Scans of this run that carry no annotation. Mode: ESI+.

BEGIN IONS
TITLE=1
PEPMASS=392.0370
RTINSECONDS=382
149.026 999
207.066 339
151.031 133
181.076 124
150.033 112
150.024 107
363.126 98
319.102 84
114.099 80
240.150 77
337.924 77
375.189 77
284.183 75
347.170 72
207.076 70
100.112 67
185.095 67
265.225 67
250.154 65
311.144 65
207.151 64
305.204 62
135.119 59
265.119 59
289.176 59
328.241 59
332.159 59
350.193 59
END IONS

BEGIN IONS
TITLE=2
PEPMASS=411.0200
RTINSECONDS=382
149.023 999
352.995 898
207.067 677
114.094 594
197.019 424
166.123 385
266.220 330
210.151 259
114.100 241
330.149 238
256.145 229
167.999 205
228.169 199
245.019 186
267.212 186
265.150 177
204.976 168
267.137 165
300.261 150
161.065 147
199.079 144
157.107 141
182.159 141
150.032 138
253.164 138
310.023 132
328.191 132
184.131 129
END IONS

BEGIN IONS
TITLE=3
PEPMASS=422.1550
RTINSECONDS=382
381.185 999
256.155 451
149.022 334
207.065 275
98.023 250
382.192 120
116.039 115
180.102 112
156.075 90
257.159 82
207.077 81
98.033 71
174.078 68
382.161 68
148.041 66
198.115 66
349.093 61
149.033 60
83.082 59
380.182 59
181.111 56
252.102 55
206.128 48
175.114 46
98.097 41
225.093 41
213.079 41
139.046 40
END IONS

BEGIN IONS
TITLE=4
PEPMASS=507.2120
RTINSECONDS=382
368.980 999
392.153 933
382.011 742
427.011 604
393.096 599
354.023 527
368.964 383
408.023 339
295.981 299
383.022 295
367.986 247
392.170 228
426.007 224
338.027 218
296.982 200
325.992 185
202.108 182
366.974 176
425.024 146
270.004 138
364.981 135
240.086 127
345.197 121
229.054 115
394.101 115
364.024 113
423.034 113
489.236 113
END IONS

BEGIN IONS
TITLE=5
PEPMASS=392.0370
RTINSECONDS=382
149.025 999
207.065 394
150.039 217
150.028 162
204.991 156
189.055 131
207.078 121
364.216 107
374.221 99
348.188 97
360.086 97
243.182 92
289.188 90
268.199 88
331.217 88
362.218 86
112.110 82
161.131 82
208.067 80
290.177 80
279.229 78
335.182 78
307.218 76
349.122 76
282.069 74
77.041 68
200.176 66
346.951 66
END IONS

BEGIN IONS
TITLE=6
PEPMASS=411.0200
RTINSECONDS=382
149.026 999
352.995 824
207.062 561
114.094 489
284.122 265
117.080 234
112.114 229
266.211 211
149.034 194
197.024 185
295.208 175
121.031 160
370.821 160
119.057 131
380.085 129
210.089 126
125.097 124
211.144 121
166.133 111
166.125 111
178.065 111
209.166 106
177.088 103
283.242 103
196.169 100
228.180 100
83.090 98
105.038 95
END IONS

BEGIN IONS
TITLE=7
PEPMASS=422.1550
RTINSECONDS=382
381.190 999
149.024 594
207.078 404
256.154 358
256.166 356
382.192 273
98.025 245
335.203 228
381.205 223
149.032 210
257.168 205
230.120 204
156.069 198
207.066 189
116.037 178
154.125 178
405.229 159
180.099 153
245.149 150
118.073 133
256.143 115
422.155 110
341.223 107
364.190 101
99.008 97
241.061 97
167.076 95
161.137 92
END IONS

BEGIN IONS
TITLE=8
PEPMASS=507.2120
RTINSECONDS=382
368.974 999
354.017 869
382.013 738
427.011 574
408.019 375
325.987 287
481.286 272
393.093 264
368.960 264
149.025 259
295.981 257
367.979 211
366.978 200
392.164 193
392.150 189
324.987 188
419.301 169
383.026 149
354.033 148
378.031 140
421.212 134
252.996 119
425.020 110
181.060 107
399.410 103
409.025 98
297.991 95
472.299 95
END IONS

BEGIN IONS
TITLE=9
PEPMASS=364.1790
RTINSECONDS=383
196.179 999
241.166 913
210.092 730
263.130 730
312.134 666
250.063 558
300.073 558
132.093 548
191.072 548
261.157 537
149.025 528
265.111 526
279.121 526
305.179 526
205.099 515
277.142 505
207.067 494
303.150 494
119.088 462
303.200 462
142.070 440
221.113 436
218.149 433
236.164 430
323.099 430
245.163 408
282.146 408
198.086 398
END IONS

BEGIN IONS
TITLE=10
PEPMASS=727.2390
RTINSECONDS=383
727.249 999
686.316 21
655.477 20
710.420 15
207.071 14
404.194 12
710.369 12
257.190 12
336.201 12
355.211 12
684.253 12
706.332 12
609.192 12
656.422 11
409.180 10
443.149 10
234.126 10
267.061 10
268.028 10
356.147 10
383.659 10
682.334 9
672.213 9
692.298 9
223.159 8
329.007 8
409.238 8
602.831 8
END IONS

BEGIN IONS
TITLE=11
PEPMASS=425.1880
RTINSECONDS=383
317.077 999
380.152 909
343.214 576
343.308 450
114.092 413
262.220 369
326.172 360
327.138 342
115.099 333
163.103 333
220.104 324
267.118 318
269.211 315
303.168 306
357.268 306
298.180 297
340.141 297
114.097 289
196.166 285
173.055 279
226.127 279
307.161 279
343.688 279
419.220 279
294.144 274
232.028 270
255.224 270
385.192 270
END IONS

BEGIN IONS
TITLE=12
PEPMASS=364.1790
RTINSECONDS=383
114.092 999
235.201 865
105.074 853
136.052 804
84.093 731
253.119 683
179.104 679
364.179 634
307.139 634
131.064 622
236.171 622
261.089 609
347.182 597
191.073 573
188.140 548
277.133 536
101.060 529
152.065 524
304.195 500
323.110 500
77.039 475
217.161 451
360.069 439
255.092 426
167.078 414
209.114 414
250.162 390
147.050 366
END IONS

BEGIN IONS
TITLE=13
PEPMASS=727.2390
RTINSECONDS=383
281.081 999
306.179 869
447.265 817
344.154 726
493.977 701
593.300 661
609.213 661
483.247 648
674.145 635
411.044 623
360.194 610
237.010 584
658.292 584
100.114 571
547.780 571
499.982 493
506.389 480
140.071 454
714.739 454
597.321 441
114.087 428
569.173 428
579.670 428
684.292 428
629.301 415
498.350 402
544.704 389
353.219 376
END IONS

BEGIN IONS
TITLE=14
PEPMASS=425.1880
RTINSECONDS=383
166.122 999
265.234 991
142.129 948
295.155 938
114.091 819
112.117 744
263.099 712
380.150 701
149.030 668
216.073 625
128.112 582
242.223 420
247.201 420
149.101 409
406.310 409
407.788 399
382.166 388
156.045 377
205.131 377
408.305 377
339.016 367
347.126 356
407.205 345
366.680 334
279.142 323
324.174 323
408.181 317
138.132 313
END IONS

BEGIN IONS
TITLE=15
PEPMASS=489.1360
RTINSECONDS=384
381.103 999
457.137 190
328.149 168
382.108 163
328.167 111
458.156 61
265.118 53
301.068 40
174.034 37
390.050 34
469.557 31
451.201 30
END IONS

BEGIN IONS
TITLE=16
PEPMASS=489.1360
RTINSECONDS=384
381.102 999
328.150 265
382.110 89
457.143 88
328.161 87
457.125 81
265.112 73
389.067 73
453.711 72
149.022 70
472.376 70
458.137 67
265.101 63
366.081 63
161.108 62
448.243 60
223.141 59
114.088 55
266.098 55
380.307 52
288.965 44
310.745 40
252.134 39
373.217 38
382.029 37
471.238 37
368.188 36
433.157 36
END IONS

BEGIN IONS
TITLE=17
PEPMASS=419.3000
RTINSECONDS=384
337.250 999
319.244 573
237.156 361
320.247 181
237.168 166
219.148 160
337.267 148
266.152 147
338.250 138
219.160 132
401.225 127
149.028 120
122.038 85
255.171 83
213.199 80
228.157 78
333.215 76
291.093 73
123.080 72
230.125 72
147.117 68
207.063 68
114.088 65
379.157 63
109.104 62
159.117 61
237.137 58
168.117 56
END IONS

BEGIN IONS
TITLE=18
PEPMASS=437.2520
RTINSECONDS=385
355.210 999
356.194 572
112.112 427
291.166 416
217.162 410
355.190 358
227.007 335
353.245 335
112.124 300
187.156 283
229.150 283
113.069 277
321.128 277
391.148 277
121.067 254
174.084 248
419.158 248
248.006 243
121.037 237
338.081 231
406.318 231
257.072 225
337.191 225
250.154 219
351.145 219
338.984 214
231.104 208
338.196 208
END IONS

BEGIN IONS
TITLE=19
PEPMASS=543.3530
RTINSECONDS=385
101.061 999
161.116 368
260.028 334
89.063 319
543.356 314
103.073 305
487.176 279
147.101 267
508.347 233
117.089 229
540.227 224
103.086 220
233.158 220
445.142 216
526.156 216
111.049 207
417.270 207
114.096 195
456.125 195
173.124 190
189.119 186
526.182 186
342.701 182
189.074 161
395.444 161
481.290 161
207.103 157
258.180 157
END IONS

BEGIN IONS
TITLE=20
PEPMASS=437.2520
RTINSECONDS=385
437.252 999
289.218 258
356.182 253
287.184 241
310.282 232
203.107 228
280.207 219
357.190 219
189.169 206
273.126 198
199.144 180
331.165 176
208.138 172
391.203 168
114.091 163
167.075 163
335.177 163
401.156 163
171.048 159
205.167 159
355.198 159
419.339 159
327.099 155
198.084 146
112.076 142
314.111 142
396.126 142
351.179 137
END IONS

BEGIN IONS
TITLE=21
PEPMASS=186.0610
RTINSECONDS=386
143.073 999
118.066 827
158.100 521
118.076 501
115.056 477
118.060 327
158.094 285
157.097 276
156.085 263
77.043 205
141.065 189
91.052 167
142.071 155
77.038 148
144.071 143
103.059 131
127.057 122
167.081 117
100.960 100
128.061 100
83.051 98
170.092 98
160.077 95
157.084 94
117.073 88
117.060 86
131.085 86
144.092 76
END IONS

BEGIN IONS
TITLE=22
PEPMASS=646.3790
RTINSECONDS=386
175.149 999
177.116 414
133.088 360
205.167 356
646.389 322
99.088 307
99.041 278
99.046 274
249.134 249
629.363 246
117.052 242
221.152 242
175.162 238
177.166 212
205.108 207
427.227 203
265.120 199
587.205 196
629.386 195
125.103 184
203.092 184
453.357 184
143.106 161
207.103 161
533.181 161
575.331 161
175.087 157
476.372 157
END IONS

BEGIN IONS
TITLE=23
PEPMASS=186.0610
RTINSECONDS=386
143.073 999
118.065 865
115.052 333
77.038 302
144.079 230
158.093 217
118.076 204
119.073 204
128.062 200
141.067 163
141.080 150
144.086 143
157.092 139
153.022 133
128.070 124
171.068 119
91.053 103
117.073 98
144.067 96
116.057 91
127.051 91
129.068 89
100.965 85
104.057 80
159.102 80
117.055 78
50.016 72
152.067 72
END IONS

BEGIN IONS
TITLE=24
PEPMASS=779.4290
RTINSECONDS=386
779.441 999
628.326 42
631.843 25
593.810 24
553.762 21
775.554 21
546.725 20
749.404 19
440.137 17
511.053 16
622.885 14
651.262 14
636.292 14
675.092 13
685.758 12
415.099 11
691.344 11
730.128 11
761.330 11
192.187 11
385.220 11
471.203 11
695.188 11
698.614 11
729.879 11
748.936 11
752.018 11
754.336 11
END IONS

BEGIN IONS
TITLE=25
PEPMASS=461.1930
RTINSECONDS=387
314.230 999
142.121 768
444.291 723
380.228 595
403.050 595
100.078 574
421.170 574
147.055 542
370.157 531
265.113 521
444.211 521
82.069 510
375.237 500
210.152 478
265.102 468
166.127 457
215.097 457
434.210 457
191.139 446
422.152 436
263.167 425
142.113 422
149.022 414
127.078 393
296.271 393
297.197 393
339.200 393
305.272 383
END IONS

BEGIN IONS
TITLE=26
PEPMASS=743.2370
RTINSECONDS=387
743.245 999
691.836 36
184.009 19
639.424 18
664.548 17
383.120 15
441.999 15
713.997 13
555.185 13
588.779 13
212.143 12
145.070 11
167.085 11
681.199 11
207.062 11
639.263 11
210.112 11
271.060 11
374.214 11
428.133 10
581.412 10
612.302 10
717.148 10
292.913 10
398.303 10
440.208 10
619.262 10
254.105 9
END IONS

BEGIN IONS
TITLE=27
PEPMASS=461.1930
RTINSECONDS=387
265.112 999
114.101 758
229.060 689
444.295 646
100.076 482
149.021 441
114.090 427
142.125 413
323.183 400
209.165 393
403.096 393
407.237 393
403.221 386
421.163 379
316.188 372
403.036 372
339.145 365
273.172 324
164.059 310
314.236 309
251.100 296
332.203 282
314.677 276
333.280 276
381.143 276
425.220 276
297.132 269
385.100 269
END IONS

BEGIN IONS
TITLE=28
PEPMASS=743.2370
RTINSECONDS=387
743.244 999
636.717 42
645.230 27
574.391 25
441.211 24
690.312 24
249.158 24
502.265 21
309.060 20
472.864 20
363.208 19
702.153 18
275.157 17
314.186 17
271.165 17
721.900 17
461.206 16
725.997 16
471.285 15
312.000 15
437.170 15
549.182 15
293.124 14
382.211 14
605.913 14
614.411 14
100.121 13
308.163 13
END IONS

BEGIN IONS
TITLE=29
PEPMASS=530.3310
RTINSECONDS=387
87.044 999
490.267 787
530.329 671
338.247 640
157.100 619
207.064 556
195.072 546
376.100 546
481.247 546
87.040 498
324.247 493
418.240 483
309.220 472
471.200 461
101.059 426
433.113 419
500.899 409
443.250 399
71.046 388
242.141 388
152.109 378
212.094 378
393.224 378
314.855 367
362.069 357
359.120 346
409.421 346
209.168 325
END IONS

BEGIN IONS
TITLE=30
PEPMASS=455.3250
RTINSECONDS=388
437.343 999
419.330 276
121.103 270
438.348 268
147.116 230
107.085 216
285.223 205
437.363 194
227.181 174
407.340 144
214.179 139
109.102 113
225.166 109
425.350 105
175.149 103
217.160 99
255.212 99
105.070 98
201.162 98
253.197 90
203.186 87
239.186 86
335.104 85
215.053 83
279.211 83
219.176 82
251.185 80
357.078 80
END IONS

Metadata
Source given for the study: cover crops
Preparation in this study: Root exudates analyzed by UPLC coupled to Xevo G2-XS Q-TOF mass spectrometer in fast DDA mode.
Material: root exudate
Project: CoverCrop RootExudates LCMS/MS DDA
Accession: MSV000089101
